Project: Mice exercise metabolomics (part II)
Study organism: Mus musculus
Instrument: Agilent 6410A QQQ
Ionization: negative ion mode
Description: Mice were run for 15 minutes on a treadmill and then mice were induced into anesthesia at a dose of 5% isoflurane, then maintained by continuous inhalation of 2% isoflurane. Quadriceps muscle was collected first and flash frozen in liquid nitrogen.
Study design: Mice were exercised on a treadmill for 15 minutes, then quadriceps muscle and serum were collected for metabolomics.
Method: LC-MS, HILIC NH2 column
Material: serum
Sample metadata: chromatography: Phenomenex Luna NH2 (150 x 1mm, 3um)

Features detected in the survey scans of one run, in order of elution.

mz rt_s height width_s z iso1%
250.043 589 7.6e2 11 - -
330.083 590 9.5e2 6 - -
209.068 590 6.6e2 16 - -
258.923 591 1.9e3 24 - -
958.973 591 1.4e3 77 - -
161.843 591 9.0e2 33 - -
135.972 592 8.7e2 46 - -
176.984 592 8.6e2 24 - -
380.976 592 6.5e2 29 - -
129.093 594 8.0e2 56 - -
232.998 594 7.4e2 14 - -
314.904 594 6.4e2 7 - -
230.987 595 1.1e3 78 - -
168.837 595 6.5e2 15 - -
329.094 596 1.1e3 15 - -
180.990 596 1.0e3 19 - -
234.924 596 9.7e2 42 - -
251.040 596 6.8e2 11 - -
262.064 596 6.4e2 9 - -
115.078 597 1.4e3 117 - -
331.105 597 9.5e2 37 - -
327.017 598 8.8e2 15 - -
177.039 598 7.0e2 6 - -
280.987 600 1.0e3 59 - -
121.031 600 8.9e2 27 - -
195.036 600 8.1e2 8 - -
394.976 600 6.4e2 22 - -
199.171 601 9.3e2 109 - -
330.081 602 1.2e3 36 - -
250.041 602 8.7e2 7 - -
159.846 602 7.0e2 18 - -
250.979 602 6.8e2 12 - -
235.182 605 8.4e2 15 - -
345.091 606 1.8e3 81 - -
271.158 606 1.1e3 85 - -
209.935 608 1.1e3 38 - -
209.070 608 7.7e2 8 - -
215.036 608 6.5e2 9 - -
180.994 609 8.9e2 53 - -
330.921 611 1.2e3 53 1 33
174.956 611 7.7e2 55 - -
312.907 612 1.1e3 29 - -
116.964 612 7.8e2 6 - -
152.938 612 6.8e2 21 - -
330.917 613 9.9e2 10 - -
331.110 614 8.7e2 6 - -
280.987 615 1.0e3 22 - -
235.181 615 9.2e2 11 - -
327.017 615 8.3e2 4 - -
326.034 615 7.1e2 17 - -
284.268 615 6.5e2 59 - -
250.041 616 8.8e2 12 - -
347.094 616 8.1e2 28 - -
594.962 618 6.5e2 85 - -
316.064 619 1.2e3 55 - -
262.061 619 8.3e2 26 - -
329.092 619 7.6e2 32 - -
326.029 619 7.4e2 16 - -
233.000 619 7.3e2 7 - -
234.921 620 7.8e2 20 - -
271.085 620 6.8e2 8 - -
314.906 620 6.6e2 22 - -
288.067 624 1.0e3 27 - -
195.033 624 9.4e2 51 - -
143.109 625 1.5e3 74 - -
116.967 625 9.5e2 29 - -
330.974 625 7.1e2 9 - -
494.970 626 7.4e2 61 - -
232.995 626 6.5e2 6 - -
128.036 627 1.0e3 9 - -
176.047 628 1.5e3 64 - -
250.982 631 8.8e2 26 - -
288.070 631 8.2e2 32 - -
227.201 631 7.8e2 8 - -
256.238 632 1.3e3 48 - -
173.958 632 6.4e2 32 - -
288.913 634 1.7e3 4 - -
235.182 634 9.3e2 15 - -
325.022 636 1.9e3 74 - -
168.840 636 6.8e2 15 - -
276.056 636 6.6e2 11 - -
248.046 637 1.8e3 14 - -
234.925 638 8.3e2 25 - -
209.071 638 7.0e2 9 - -
288.908 639 1.7e3 6 - -
329.097 639 7.9e2 13 - -
417.073 640 7.8e2 60 1 35
330.080 641 8.4e2 35 - -
227.202 642 9.1e2 47 - -
312.911 642 8.5e2 16 - -
331.102 643 6.7e2 12 - -
116.969 644 1.4e3 45 - -
177.042 645 7.2e2 8 - -
284.269 645 6.6e2 21 - -
326.030 645 6.4e2 9 - -
250.980 646 8.9e2 9 - -
94.927 647 1.5e3 86 - -
334.151 648 6.6e2 28 - -
136.937 649 8.6e2 32 - -
250.983 650 9.9e2 19 - -
234.923 652 1.1e3 19 - -
174.956 652 8.2e2 37 - -
256.239 654 1.1e3 22 - -
330.916 655 7.4e2 12 - -
132.922 655 7.0e2 33 - -
132.869 656 7.7e2 30 - -
268.803 656 7.5e2 14 - -
380.977 656 6.4e2 42 - -
288.908 657 2.0e3 8 - -
280.983 657 6.9e2 25 - -
347.094 657 6.5e2 21 - -
121.031 659 9.1e2 109 - -
92.930 660 1.9e3 143 - -
176.985 660 1.2e3 53 - -
271.087 661 7.1e2 10 - -
152.940 662 1.1e3 46 - -
150.888 662 9.7e2 43 - -
209.936 663 1.6e3 60 - -
136.934 664 7.4e2 8 - -
128.036 664 6.4e2 12 - -
164.837 665 6.9e2 14 - -
162.842 666 1.5e3 14 - -
276.053 667 9.3e2 12 - -
958.973 669 1.2e3 80 - -
255.823 669 6.5e2 11 - -
180.996 670 7.4e2 20 - -
209.066 670 6.9e2 13 - -
176.985 672 1.3e3 31 - -
330.981 672 7.4e2 12 - -
327.025 672 7.3e2 12 - -
196.902 672 6.5e2 13 - -
212.932 673 6.8e2 5 - -
345.087 674 1.3e3 11 - -
248.045 675 1.7e3 45 - -
195.036 676 1.0e3 35 - -
280.987 677 7.1e2 20 - -
330.919 678 9.2e2 19 - -
235.184 679 7.9e2 52 - -
347.088 679 7.4e2 9 - -
209.069 679 6.6e2 10 - -
277.053 680 7.4e2 15 - -
806.989 680 7.0e2 146 - -
132.921 680 6.8e2 12 - -
115.077 681 9.0e2 41 - -
208.072 681 7.6e2 56 - -
880.022 681 7.3e2 187 - -
250.042 682 7.4e2 47 - -
257.818 682 7.3e2 15 - -
339.032 683 9.5e2 10 - -
331.105 684 7.7e2 46 - -
196.906 685 8.8e2 28 - -
152.885 687 1.1e3 77 - -
327.016 687 7.5e2 22 - -
705.992 687 7.3e2 143 - -
312.913 688 7.0e2 8 - -
256.237 689 1.2e3 136 - -
258.925 691 1.3e3 9 - -
250.046 691 9.2e2 9 - -
214.914 692 6.7e2 10 - -
195.036 693 9.7e2 25 - -
341.031 693 7.6e2 16 - -
326.026 694 7.4e2 18 - -
116.968 695 9.0e2 54 - -
233.925 698 1.4e3 67 - -
276.053 698 8.0e2 8 - -
288.070 698 6.7e2 27 - -
334.151 699 7.3e2 14 - -
329.096 702 8.2e2 13 - -
327.020 703 9.6e2 8 - -
330.920 703 8.7e2 27 - -
330.081 703 8.6e2 33 - -
312.908 704 1.2e3 77 - -
136.938 705 9.9e2 46 - -
136.893 706 1.2e3 46 - -
271.160 706 8.0e2 34 - -
180.994 706 7.9e2 41 - -
439.307 706 7.3e2 9 - -
230.986 707 8.7e2 10 - -
195.034 707 8.6e2 13 - -
136.933 707 7.2e2 7 - -
263.056 708 1.4e3 98 - -
152.938 709 8.2e2 32 - -
174.954 710 7.5e2 7 - -
327.017 711 8.8e2 6 - -
227.201 711 6.6e2 10 - -
329.091 711 6.4e2 7 - -
172.835 713 1.0e3 7 - -
168.840 713 9.7e2 45 - -
330.083 713 7.9e2 9 - -
233.925 714 1.4e3 13 - -
136.892 714 1.1e3 8 - -
150.888 714 6.9e2 43 - -
235.183 714 6.9e2 32 - -
135.972 714 6.4e2 22 - -
331.107 715 1.0e3 8 - -
250.040 715 9.9e2 12 - -
248.045 716 2.0e3 45 - -
276.051 716 9.8e2 19 - -
227.205 716 8.9e2 18 - -
364.889 718 8.6e2 24 - -
